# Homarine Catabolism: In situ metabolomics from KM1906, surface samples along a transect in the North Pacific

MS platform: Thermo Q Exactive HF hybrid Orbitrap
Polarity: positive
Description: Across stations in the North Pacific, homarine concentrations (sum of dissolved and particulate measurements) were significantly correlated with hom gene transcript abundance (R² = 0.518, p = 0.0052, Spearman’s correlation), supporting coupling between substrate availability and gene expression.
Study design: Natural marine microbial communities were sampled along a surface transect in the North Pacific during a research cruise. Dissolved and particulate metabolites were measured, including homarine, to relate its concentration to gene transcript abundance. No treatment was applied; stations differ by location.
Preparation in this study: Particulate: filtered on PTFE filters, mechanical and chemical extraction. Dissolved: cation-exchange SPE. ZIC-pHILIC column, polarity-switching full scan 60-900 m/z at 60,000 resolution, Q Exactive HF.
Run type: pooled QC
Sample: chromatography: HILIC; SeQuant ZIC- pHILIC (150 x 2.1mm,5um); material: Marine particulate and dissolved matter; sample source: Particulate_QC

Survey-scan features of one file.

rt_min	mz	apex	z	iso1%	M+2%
8.03	93.058	3.6e4	-	-	-
8.03	202.144	3.6e4	-	-	-
8.03	236.113	3.3e4	-	-	-
8.03	425.267	3.3e4	-	-	-
8.03	610.700	3.3e4	-	-	-
8.03	384.359	3.2e4	-	-	-
8.03	137.635	2.9e4	-	-	-
8.03	187.144	2.9e4	-	-	-
8.03	142.086	2.8e4	-	-	-
8.05	493.328	3.4e4	-	-	-
8.05	708.512	2.5e4	-	-	-
8.06	140.059	1.1e5	-	-	-
8.06	182.191	2.6e4	-	-	-
8.08	81.045	9.9e4	-	-	-
8.08	105.045	4.8e4	-	-	-
8.08	170.093	3.7e4	-	-	-
8.08	608.703	2.9e4	-	-	-
8.08	104.037	2.6e4	-	-	-
8.08	151.112	2.5e4	-	-	-
8.08	420.332	2.5e4	-	-	-
8.08	142.004	2.5e4	-	-	-
8.09	225.079	9.7e4	-	-	-
8.09	208.100	7.4e4	-	-	-
8.09	60.058	5.4e4	-	-	-
8.09	136.076	3.6e4	-	-	-
8.09	120.066	3.3e4	-	-	-
8.09	198.149	3.0e4	-	-	-
8.09	194.998	2.4e4	-	-	-
8.11	159.085	1.1e5	-	-	-
8.11	245.194	3.1e4	-	-	-
8.12	256.166	2.7e4	-	-	-
8.14	188.038	1.7e5	-	-	-
8.14	129.102	8.5e4	-	-	-
8.14	89.035	2.8e4	-	-	-
8.14	124.040	2.7e4	-	-	-
8.14	197.078	2.4e4	-	-	-
8.15	155.011	1.9e5	-	-	-
8.15	349.150	1.7e5	-	-	-
8.15	172.037	4.0e4	-	-	-
8.15	232.988	3.4e4	-	-	-
8.15	159.077	3.0e4	-	-	-
8.15	177.112	2.9e4	-	-	-
8.15	310.311	2.6e4	-	-	-
8.17	98.985	1.8e5	-	-	-
8.17	186.113	1.5e5	-	-	-
8.17	215.164	3.1e4	-	-	-
8.17	209.092	2.8e4	-	-	-
8.17	153.091	2.3e4	-	-	-
8.18	64.017	5.9e4	-	-	-
8.18	200.068	4.7e4	-	-	-
8.18	200.981	3.5e4	-	-	-
8.18	113.048	3.0e4	-	-	-
8.18	262.144	2.8e4	-	-	-
8.18	243.207	2.4e4	-	-	-
8.18	159.157	2.4e4	-	-	-
8.18	98.061	2.3e4	-	-	-
8.20	241.004	2.8e4	-	-	-
8.21	112.076	6.3e4	-	-	-
8.21	122.060	2.6e4	-	-	-
8.21	142.004	2.3e4	-	-	-
8.23	158.154	1.9e5	-	-	-
8.23	229.199	3.8e4	-	-	-
8.23	127.087	3.1e4	-	-	-
8.23	319.140	3.0e4	-	-	-
8.23	177.058	2.8e4	-	-	-
8.24	266.075	1.0e5	-	-	-
8.24	131.118	9.2e4	-	-	-
8.24	408.175	5.0e4	-	-	-
8.24	301.140	5.0e4	-	-	-
8.24	317.843	3.5e4	-	-	-
8.24	170.027	3.0e4	-	-	-
8.24	210.197	2.9e4	-	-	-
8.24	128.107	2.9e4	-	-	-
8.24	177.087	2.7e4	-	-	-
8.24	181.123	2.6e4	-	-	-
8.24	189.123	2.3e4	-	-	-
8.26	140.038	9.2e4	-	-	-
8.26	487.179	6.1e4	-	-	-
8.26	140.011	3.9e4	-	-	-
8.26	126.055	2.7e4	-	-	-
8.26	438.379	2.7e4	-	-	-
8.26	216.160	2.6e4	-	-	-
8.27	222.097	9.5e4	-	-	-
8.27	60.058	5.6e4	-	-	-
8.29	121.032	6.4e4	-	-	-
8.29	100.040	4.8e4	-	-	-
8.29	180.052	2.8e4	-	-	-
8.30	198.087	4.5e4	-	-	-
8.30	158.165	3.4e4	-	-	-
8.30	195.122	3.2e4	-	-	-
8.32	340.349	3.9e4	-	-	-
8.32	244.129	3.0e4	-	-	-
8.32	334.311	2.4e4	-	-	-
8.32	101.060	2.4e4	-	-	-
8.33	124.100	2.1e5	-	-	-
8.33	396.917	4.8e4	-	-	-
8.33	177.058	3.6e4	-	-	-
8.33	355.369	3.4e4	-	-	-
8.33	174.994	3.0e4	-	-	-
8.33	396.146	2.6e4	-	-	-
8.33	663.455	2.6e4	-	-	-
8.33	93.045	2.4e4	-	-	-
8.35	98.091	1.1e5	-	-	-
8.35	206.139	7.3e4	-	-	-
8.35	382.130	6.4e4	-	-	-
8.35	101.108	4.3e4	-	-	-
8.35	328.161	3.7e4	-	-	-
8.35	180.088	3.1e4	-	-	-
8.35	106.053	2.3e4	-	-	-
8.37	113.000	1.4e5	-	-	-
8.37	218.114	4.3e4	-	-	-
8.37	267.155	3.6e4	-	-	-
8.37	266.088	3.6e4	-	-	-
8.38	395.142	1.9e5	-	-	-
8.38	398.140	9.7e4	-	-	-
8.38	184.108	5.7e4	-	-	-
8.38	276.128	5.2e4	-	-	-
8.38	163.013	4.6e4	-	-	-
8.38	217.107	4.6e4	-	-	-
8.38	146.093	3.6e4	-	-	-
8.40	273.131	1.0e5	-	-	-
8.40	125.108	6.3e4	-	-	-
8.40	166.050	5.7e4	-	-	-
8.40	209.093	3.8e4	-	-	-
8.40	218.063	3.7e4	-	-	-
8.40	107.086	2.7e4	-	-	-
8.41	112.062	2.1e5	-	-	-
8.41	110.035	1.3e5	-	-	-
8.41	98.072	8.3e4	-	-	-
8.41	159.065	7.0e4	-	-	-
8.41	96.056	6.4e4	-	-	-
8.41	110.072	5.7e4	-	-	-
8.41	84.064	5.7e4	-	-	-
8.41	197.040	5.1e4	-	-	-
8.41	77.039	3.7e4	-	-	-
8.41	113.047	3.2e4	-	-	-
8.42	105.074	1.3e5	-	-	-
8.42	258.118	9.5e4	-	-	-
8.42	96.045	8.0e4	-	-	-
8.42	198.113	6.2e4	-	-	-
8.42	85.051	5.5e4	-	-	-
8.42	343.154	5.4e4	-	-	-
8.42	237.146	5.1e4	-	-	-
8.42	183.063	4.4e4	-	-	-
8.42	233.112	4.3e4	-	-	-
8.42	399.110	4.0e4	-	-	-
8.42	105.070	3.9e4	-	-	-
8.42	222.088	3.4e4	-	-	-
8.42	170.154	3.1e4	-	-	-
8.42	227.201	2.8e4	-	-	-
8.42	124.011	2.5e4	-	-	-
8.44	164.117	1.4e5	-	-	-
8.44	190.013	9.2e4	-	-	-
8.44	215.065	6.5e4	-	-	-
8.44	90.092	6.2e4	-	-	-
8.44	627.188	5.9e4	-	-	-
8.44	113.033	5.5e4	-	-	-
8.44	226.053	5.3e4	-	-	-
8.44	97.051	5.3e4	-	-	-
8.44	156.038	5.2e4	-	-	-
8.44	228.080	5.2e4	-	-	-
8.45	331.083	1.3e5	-	-	-
8.45	630.185	9.8e4	-	-	-
8.45	210.058	8.8e4	-	-	-
8.45	167.068	8.7e4	-	-	-
8.45	163.110	7.8e4	-	-	-
8.45	633.182	6.4e4	-	-	-
8.45	107.071	5.7e4	-	-	-
8.45	286.140	4.5e4	-	-	-
8.45	109.102	4.5e4	-	-	-
8.45	200.128	4.0e4	-	-	-
8.45	240.157	3.5e4	-	-	-
8.47	185.076	4.8e4	-	-	-
8.47	360.181	4.6e4	-	-	-
8.47	175.036	4.1e4	-	-	-
8.47	84.056	3.7e4	-	-	-
8.47	164.092	2.7e4	-	-	-
8.48	303.106	2.1e5	-	-	-
8.48	219.009	1.3e5	-	-	-
8.48	186.089	1.3e5	-	-	-
8.48	225.146	9.4e4	-	-	-
8.48	145.050	4.8e4	-	-	-
8.48	193.010	4.6e4	-	-	-
8.50	156.052	1.6e5	-	-	-
8.50	244.118	7.4e4	-	-	-
8.50	198.080	6.6e4	-	-	-
8.50	147.121	6.6e4	-	-	-
8.50	241.030	6.3e4	-	-	-
8.50	178.039	5.0e4	-	-	-
8.50	213.109	4.8e4	-	-	-
8.50	101.071	4.1e4	-	-	-
8.50	193.083	3.9e4	-	-	-
8.51	138.028	1.4e5	-	-	-
8.51	182.079	8.8e4	-	-	-
8.51	312.192	7.0e4	-	-	-
8.51	154.061	6.4e4	-	-	-
8.51	309.101	6.4e4	-	-	-
8.51	121.102	4.6e4	-	-	-
8.53	255.120	1.7e5	-	-	-
8.53	424.264	8.5e4	-	-	-
